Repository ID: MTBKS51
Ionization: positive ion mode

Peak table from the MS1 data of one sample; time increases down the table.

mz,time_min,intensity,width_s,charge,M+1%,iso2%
297.875,18.09,6.4e1,4,-,-,-
480.714,18.09,4.6e1,7,-,-,-
305.891,18.09,3.9e1,5,-,-,-
117.960,18.09,3.2e1,14,-,-,-
285.883,18.10,4.5e1,5,-,-,-
156.967,18.11,4.3e1,10,-,-,-
171.994,18.12,5.2e1,4,-,-,-
183.983,18.12,3.4e1,5,-,-,-
260.871,18.12,3.2e1,7,-,-,-
105.962,18.12,3.0e1,11,-,-,-
145.927,18.13,4.9e1,6,-,-,-
241.882,18.13,3.1e1,4,-,-,-
304.884,18.14,4.4e1,6,-,-,-
247.862,18.14,3.0e1,5,-,-,-
102.014,18.15,4.8e1,3,-,-,-
140.956,18.16,3.1e1,11,-,-,-
130.006,18.18,3.3e1,3,-,-,-
276.889,18.22,3.3e1,7,-,-,-
184.981,18.24,2.9e1,4,-,-,-
115.966,18.26,3.5e1,4,-,-,-
259.878,18.26,4.2e1,5,-,-,-
158.000,18.28,6.6e1,15,-,-,-
111.969,18.31,5.0e1,9,-,-,-
408.781,18.31,3.7e1,4,-,-,-
145.932,18.32,4.6e1,4,-,-,-
114.965,18.35,5.3e1,10,-,-,-
263.862,18.35,3.9e1,10,-,-,-
115.964,18.37,3.1e1,10,-,-,-
143.961,18.38,5.0e1,11,-,-,-
246.858,18.39,7.3e1,8,-,-,-
258.882,18.40,6.1e1,3,-,-,-
363.781,18.40,3.1e1,7,-,-,-
408.776,18.46,3.4e1,4,-,-,-
145.933,18.47,5.7e1,5,-,-,-
143.959,18.47,5.4e1,56,-,-,-
246.861,18.54,5.7e1,5,-,-,-
158.001,18.55,4.2e1,15,-,-,-
107.950,18.55,2.9e1,4,-,-,-
186.955,18.56,4.1e1,4,-,-,-
159.968,18.61,3.1e1,9,-,-,-
117.933,18.65,4.4e1,4,-,-,-
186.957,18.65,3.8e1,19,-,-,-
246.861,18.66,3.5e1,13,-,-,-
100.932,18.68,3.2e1,22,-,-,-
163.943,18.70,2.9e1,6,-,-,-
107.949,18.71,3.1e1,3,-,-,-
258.881,18.73,2.8e1,10,-,-,-
145.930,18.74,4.4e1,9,-,-,-
130.964,18.76,4.4e1,8,-,-,-
146.936,18.88,5.6e1,43,-,-,-
145.931,18.92,5.7e1,4,-,-,-
100.932,18.92,2.8e1,20,-,-,-
145.928,19.09,4.3e1,8,-,-,-
163.940,19.14,3.1e1,28,-,-,-
186.956,19.18,2.8e1,21,-,-,-
142.963,19.19,3.1e1,7,-,-,-
146.937,19.28,4.4e1,2,-,-,-
149.950,19.28,2.9e1,5,-,-,-
149.953,19.35,3.5e1,9,-,-,-
